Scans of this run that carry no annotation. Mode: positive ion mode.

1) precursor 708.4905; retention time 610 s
# Major
664.4594 663.4574 608.3948 607.3925 552.3367 551.3315 496.2727 495.2676 439.2061
# Minor
708.4974 665.4663 663.5627 663.2302 609.4088 608.4646 565.4146 553.3398 519.2561 497.2766 495.3553 440.2168 401.7222 383.1451 363.1848 327.0793 307.1125 228.9829 130.0003

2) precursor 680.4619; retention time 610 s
# Major
664.4611 663.4555 607.3970 552.3326 551.3317 496.2714 495.2690
# Minor
665.4577 663.5596 609.4026 608.3945 554.3412 553.3480 519.2603 440.2098 439.2029 420.1636 383.1421 382.1692 355.0800 341.0170 265.1731 255.2321 239.1014 227.1975 186.9994 177.1127 133.0868

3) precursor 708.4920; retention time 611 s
# Major
664.4552 663.4573 608.3997 607.3953 552.3361 551.3309 495.2674
# Minor
665.4698 609.3978 554.3544 553.3338 529.2749 498.2718 497.2707 496.2693 441.2007 440.2078 439.2068 438.9314 385.3519 383.1429 307.1134 292.2155 283.0608 269.0138 260.1417 177.1029 147.1092

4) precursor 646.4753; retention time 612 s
# Major
644.6205 643.4913 641.3530 637.2653 585.5420 570.4991 565.4019 500.2626 490.8470 482.3109 481.3899 429.2944 423.1649 396.1933 395.8806 390.1133 364.8188 329.2634 310.3081 298.9694 292.8974 277.1534 266.8915 265.1627 205.1648 133.0890 132.0639 128.9606

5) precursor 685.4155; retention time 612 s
# Major
667.5405 665.5008 609.4124 601.4636 580.4195 552.3311 520.2568 519.2620 500.5337 497.2727 496.2649 429.0850 361.0277 359.0201 355.0858 355.0763 341.3447 341.0165 299.0618 268.9905 186.1308 177.1167 158.9670
# Minor
439.3479 415.2984 356.0862 295.1204 281.0566

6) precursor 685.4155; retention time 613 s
# Major
646.0688 609.4071 608.3884 553.3393 520.2693 519.3095 519.2662 497.2764 496.2630 485.1832 440.2019 429.0939 416.2667 412.3203 359.0331 355.0625 344.3190 343.0178 342.0090 341.0251 300.0975 285.0063 281.1863 227.2329 221.1353 182.8945 147.0644 133.0860

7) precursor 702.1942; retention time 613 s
# Major
429.0908 371.1083 361.0285 359.0330 357.0743 356.0765 355.0685 341.0182 299.0649 285.0135 281.0515 267.0000 223.0656 149.0463
# Minor
432.0885 430.0962 415.0378 360.0303 358.0627 342.0163 301.0588 300.0628 297.0852 286.0159 225.0439 207.0354 147.0693 129.9884

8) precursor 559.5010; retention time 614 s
# Major
557.4389
# Minor
557.2337 557.1492 557.0037 556.5861 556.4172 553.5361 535.2100 527.4543 519.2639 518.3508 481.4149 469.3272 399.4883 395.3338 340.3344 331.8766 325.1476 314.2466 308.2999 262.9937 178.1175 171.2033 161.1529 151.9723 151.1155 147.0076 129.9876

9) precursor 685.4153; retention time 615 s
# Major
666.4599 665.4649 609.3992 608.3958 601.4476 600.8820 561.3963 553.3398 520.2659 519.2607 498.2701 497.2743 496.2782 440.2185 422.1218 384.1479 383.1320 342.0354 341.0257 295.1098 266.1801 227.1942 224.0608 221.1443 221.0901 219.1174 147.0656 99.0797

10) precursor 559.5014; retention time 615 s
# Major
557.4397
# Minor
557.8681 556.2753 554.5290 541.1801 520.2679 497.9517 490.4498 479.8894 447.6560 443.2868 397.1273 397.0362 386.0308 349.8505 326.3179 311.1138 297.0123 296.6902 284.8129 282.3181 280.2737 277.9945 250.0073 233.1495 204.9937 184.8983 129.9866

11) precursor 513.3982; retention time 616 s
# Major
511.3269 511.2775 506.0883 495.2936 446.7442 438.0113 430.3251 372.1696 350.3051 346.7836 321.8294 307.7388 266.8952 266.7941 241.1516 239.1547 225.8866 220.0906 189.0644 187.0027 184.8913 177.1268 172.0713 151.9727 142.9353 129.9920 128.9561 104.9939

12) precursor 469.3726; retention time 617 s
# Major
466.8415 400.2089 387.2512 387.1847 385.1830 382.0136 374.3528 369.3678 363.9987 329.2741 328.1169 271.2526 256.2370 255.2416 247.2545 242.9924 233.1528 227.0356 225.0206 204.9996 186.8804 184.8910 175.0368 164.9824 148.0997 133.0873 129.9969 105.0685

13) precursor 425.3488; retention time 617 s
# Major
420.1309 389.1240 385.1800 383.1688 367.1888 358.2246 346.9817 344.2275 344.1353 343.2272 343.1805 343.1290 341.1831 315.2174 297.6813 284.9743 281.1136 263.1490 237.1169 224.1951 184.8985 182.8949 170.1048 145.1261 143.1230 121.0988
# Minor
290.9776 130.0763

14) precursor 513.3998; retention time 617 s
# Major
511.4095 511.3401 469.1861 327.1970 251.0022 186.9976 184.8916 159.1877
# Minor
481.2589 461.3837 433.0228 373.8875 350.0481 347.7859 346.7817 289.9101 285.1120 262.9427 261.2525 255.2511 230.0539 204.9854 195.0999 188.0376 172.9645 155.9104 124.0800 104.9992

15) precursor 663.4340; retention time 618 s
# Major
607.3906 551.3362 496.2739 495.2654 440.2059 439.2035
# Minor
663.4308 661.4943 608.3970 579.4335 553.3408 552.3191 506.2267 495.3427 450.8007 439.2563 419.7397 391.2845 383.1418 330.1335 320.3041 311.2966 301.8541 297.3314 254.9811 211.2044 204.9113 187.0001

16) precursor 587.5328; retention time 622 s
# Major
585.7122 585.4976 585.4502 573.4280 539.5389 538.6483 529.8830 519.2578 415.2739 371.1463 364.3096 343.1231 342.2456 310.2973 294.1952 293.9940 284.2931 283.2812 248.2184 248.0023 233.0404 204.9169 187.0135 184.8873 135.0144 129.9832 125.1277 117.0775

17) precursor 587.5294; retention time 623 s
# Major
584.5325 573.3761 564.4260 527.9031 525.4297 519.2701 497.9478 483.0972 460.1714 445.2657 440.4157 429.2242 345.7715 331.8773 300.3083 290.8827 283.3031 278.9904 262.9556 259.9652 255.2321 252.8549 238.2144 222.9759 184.8902 129.9924 129.0735 106.9481

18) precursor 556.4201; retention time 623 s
# Major
554.4813 553.3830 519.2578 478.8660 437.8747 414.8043 394.8446 392.8162 387.2591 374.9995 371.2275 357.3332 346.7874 323.9267 322.9110 304.9369 285.0180 282.3051 263.9013 255.2321 254.2651 244.8807 225.0624 184.8895 178.1232 133.0919 119.0591 104.9952

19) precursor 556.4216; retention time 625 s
# Major
473.2445 473.0671 472.0599 437.8702 394.3434 389.8546 357.1157 345.2619 308.8110 282.2884 281.9214 272.2954 256.2373 255.2293 254.2771 253.2760 236.9825 225.0686 224.9851 224.8930 222.9703 211.9857 204.9316 185.8925 177.1217 165.0927 133.0863 129.9835

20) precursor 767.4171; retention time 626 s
# Major
687.4470 686.4488 685.4396
# Minor
739.5109 727.5168 726.2301 689.4864 689.1496 688.4539 687.8660 685.7358 681.5905 678.3755 567.3795 520.2612 519.2611 512.2639 497.2040 486.1849 429.2831 427.1515 417.0725 271.1878 247.2177 224.8900 104.1312 103.1300 102.1249

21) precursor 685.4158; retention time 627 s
# Major
683.4341 665.4637 664.4579 609.4052 554.3390 553.3469 552.3341 520.2615 519.2576 497.2740 496.2648 495.2766 440.2022 266.8895
# Minor
601.4759

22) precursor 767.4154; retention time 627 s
# Major
686.4437 685.4405
# Minor
765.5134 765.4500 725.3799 707.0993 697.1982 688.7284 687.4568 685.6189 684.9500 684.4349 676.6741 670.4808 601.9295 564.4242 520.2624 519.2632 511.4507 456.8907 415.8074 385.3771 268.8521 138.9063 117.0890 108.0789 107.0762 102.1282

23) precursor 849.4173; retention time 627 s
# Major
686.4429 685.4401
# Minor
796.5307 688.4430 687.6851 687.6225 687.4360 685.8123 685.2571 679.4807 677.0569 653.1998 644.5833 601.2759 589.3693 562.9370 551.3715 449.2169 442.6744 434.4248 269.0021 264.9018 255.2525 229.9767 188.0086 186.9987 186.1346 104.9904

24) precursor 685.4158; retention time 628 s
# Major
683.4636 665.4688 609.3994 608.4042 554.3460 553.3427 552.3358 498.2864 497.2760 496.2726 440.2043

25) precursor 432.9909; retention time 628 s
# Major
186.9981 184.8948 104.9917
# Minor
431.3562 430.3610 430.3200 391.1815 349.2552 308.8864 291.1666 287.8912 270.0019 269.0093 267.8943 266.8838 245.0850 244.8454 224.0778 188.0746 187.1349 185.8910 184.9868 129.9866 128.9593 105.9969 104.8840 85.8997 83.9154

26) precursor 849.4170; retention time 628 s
# Major
686.4459 685.4448
# Minor
768.5143 689.8060 689.4561 688.4567 687.6522 687.4471 685.6028 655.3229 597.1255 490.5865 481.3195 468.7809 419.0020 410.7433 349.0731 269.0029 267.0820 250.0159 190.9105 190.1612 188.1483 186.9964 186.1280 151.9715 104.9938 101.0960

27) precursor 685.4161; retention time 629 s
# Major
683.4308 665.4657 609.4044 608.4013 554.3344 553.3397 552.3371 551.3395 497.2739 496.2762

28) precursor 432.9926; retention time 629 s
# Major
187.0000 184.8931 104.9936
# Minor
431.2695 385.3947 371.2428 354.2685 349.1667 312.2970 301.8227 301.2011 289.8859 270.0089 269.0047 248.1584 225.8858 211.9933 202.8973 189.9778 188.0016 187.8241 186.9557 186.8932 185.9022 172.9741 105.9975 104.0792 95.9564

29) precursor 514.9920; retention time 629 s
# Major
269.0021 186.9986 184.8902 104.9933
# Minor
495.4179 437.2292 351.0234 350.9749 346.7963 335.2584 323.1681 271.9927 270.0100 266.9306 266.8943 264.9128 247.9048 246.9411 242.8615 189.0094 187.9999 186.8991 185.8994 184.9901 121.8518 92.0407 74.9729 60.9027

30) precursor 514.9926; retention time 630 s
# Major
269.0021 186.9994 104.9934
# Minor
513.4182 471.3044 373.9109 295.0213 293.8884 289.9032 270.0087 267.8862 266.8966 251.1496 247.9865 228.1482 202.9740 188.9543 188.0233 188.0036 185.8943 184.9868 184.8956 182.8942 133.0880 133.0544 129.9916 128.9575 103.8745

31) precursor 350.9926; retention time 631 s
# Major
186.9991 104.9934
# Minor
349.1894 327.1091 322.0648 270.0057 269.0065 230.7780 205.0048 202.9060 188.0036 187.1498 186.8903 185.8936 184.9880 184.8929 183.1202 139.0806 111.9443 105.9972 104.8945 97.0074 94.9539 79.0459 69.0902 57.0738 46.9671

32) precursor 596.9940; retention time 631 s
# Major
269.0046 186.9968 104.9919
# Minor
593.6193 581.3095 455.3349 373.8923 368.2072 349.9032 348.9013 323.1827 306.8891 292.9687 271.0032 270.0080 268.8994 267.8992 266.9886 266.8969 264.8937 262.8683 224.8919 221.1441 211.9913 188.9953 188.0008 184.8917 170.2001

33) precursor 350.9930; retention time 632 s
# Major
186.9989 104.9930
# Minor
349.2037 349.1776 270.0006 269.0031 266.9001 247.8992 188.0037 186.8944 185.9109 185.8909 185.7780 184.9820 184.8936 165.0895 129.9872 126.8862 107.9328 105.9961 105.1310 103.0655 93.1240 91.9455 91.9074 72.8785 68.9053 61.9096

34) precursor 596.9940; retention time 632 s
# Major
269.0038 186.9985 104.9934
# Minor
519.3460 519.2916 519.2582 512.4130 478.9078 433.1898 392.9118 348.9075 345.2362 313.3143 306.8840 289.8935 270.0088 269.9443 266.9981 266.8986 246.9639 228.9994 213.1188 211.9910 188.0031 184.8943 181.8552 177.1104 105.9974

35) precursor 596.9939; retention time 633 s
# Major
269.0040 186.9997 104.9934
# Minor
595.4145 582.9370 519.2645 433.0020 430.9099 419.7248 351.0107 349.9109 348.9011 342.1469 284.9680 282.2869 281.3040 271.0191 270.0053 266.8985 266.8234 244.9617 202.0885 189.0565 188.0004 185.9109 185.8892 184.8935 181.8070

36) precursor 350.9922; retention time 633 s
# Major
186.9997 104.9937
# Minor
270.0103 269.0068 266.8966 188.0005 184.8941 175.9426 105.9974

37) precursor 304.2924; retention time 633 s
# Major
212.2438 91.0558
# Minor
302.2866 291.1985 276.1911 233.0891 214.1070 213.2420 142.9180 94.9173 80.9815

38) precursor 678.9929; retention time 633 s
# Major
663.4649 607.4014 551.3385 495.2747 269.0050 186.9994
# Minor
664.4691 608.4042 553.3434 552.3421 515.0148 512.9302 497.2857 496.2769 495.3528 440.2130 439.2069 434.0222 433.0091 430.9045 383.1467 351.0083 348.8982 271.0028 270.0077 266.8994 188.0016 104.9932

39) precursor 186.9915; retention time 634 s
# Major
104.9934
# Minor
184.1202 175.1232 173.1140 173.0896 172.1178 171.0992 160.1169 156.0804 134.9884 129.0683 123.0095 119.0932 105.9892 105.0699 95.9898 71.0514

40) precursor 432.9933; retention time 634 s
# Major
186.9992 104.9934
# Minor
430.3353 270.0051 269.0035 188.0017 184.8934 106.9979 105.9957

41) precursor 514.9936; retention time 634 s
# Major
269.0038 187.0000 104.9939
# Minor
270.0067 266.8937 188.0009 184.8940

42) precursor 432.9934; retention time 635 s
# Major
269.0041 186.9993 104.9932
# Minor
270.0082 189.0040 188.0029 184.8948

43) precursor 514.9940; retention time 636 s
# Major
269.0031 186.9993 104.9930
# Minor
270.0050 266.8991 188.0023 184.8907

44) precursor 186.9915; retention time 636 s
# Major
104.9927
# Minor
174.1156 172.1166 171.1027 169.0881 160.1084 158.0842 122.9073 120.0819 105.9967 48.9334

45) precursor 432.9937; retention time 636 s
# Major
186.9981 104.9929
# Minor
270.0109 269.0017 188.0004 105.9973

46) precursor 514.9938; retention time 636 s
# Major
269.0016 186.9982 104.9928
# Minor
270.0064 188.0019 105.9967

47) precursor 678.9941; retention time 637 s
# Major
269.0026 186.9978
# Minor
607.3987 551.3333 515.0196 495.2696 434.0168 433.0087 351.0066 271.0121 270.0059 188.0004 104.9931

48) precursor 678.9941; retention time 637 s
# Major
269.0021 186.9980
# Minor
663.4615 607.3918 551.3380 495.2640 433.0082 351.0054 271.0094 270.0045 266.8964 188.0011 104.9930

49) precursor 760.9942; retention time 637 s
# Major
269.0014 186.9973
# Minor
515.0155 434.0121 433.0105 351.0049 348.8976 270.0037 189.0038 188.0019 104.9915

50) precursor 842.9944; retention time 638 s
# Major
433.0079 269.0021
# Minor
598.0311 597.0125 594.9108 517.0255 516.0120 515.0117 434.0118 351.0036 348.8981 270.0048 186.9975 104.9905

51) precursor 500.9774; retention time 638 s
# Major
269.0004 186.9977 104.9919
# Minor
419.3298 334.9686 326.9592 295.0258 283.1153 280.9512 270.0088 266.9671 255.9966 254.9854 247.8342 247.1585 189.0035 187.9989 184.9776 182.9072 173.9814 172.9810 171.8606 162.9404 155.0186 128.9542 114.8552 100.8697 67.9571

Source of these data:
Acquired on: impact
Preparation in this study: Sea surface water extracted on C18 or carbon solid phase; aerosol collected as sea spray; injections of 5-20 uL; reversed-phase LC on Bruker maXis Impact QTOF.
Run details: material: sea surface water; extract: C18 solid-phase filter; method: injection 20 uL
Project: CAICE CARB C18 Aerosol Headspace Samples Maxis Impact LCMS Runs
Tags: CAICE
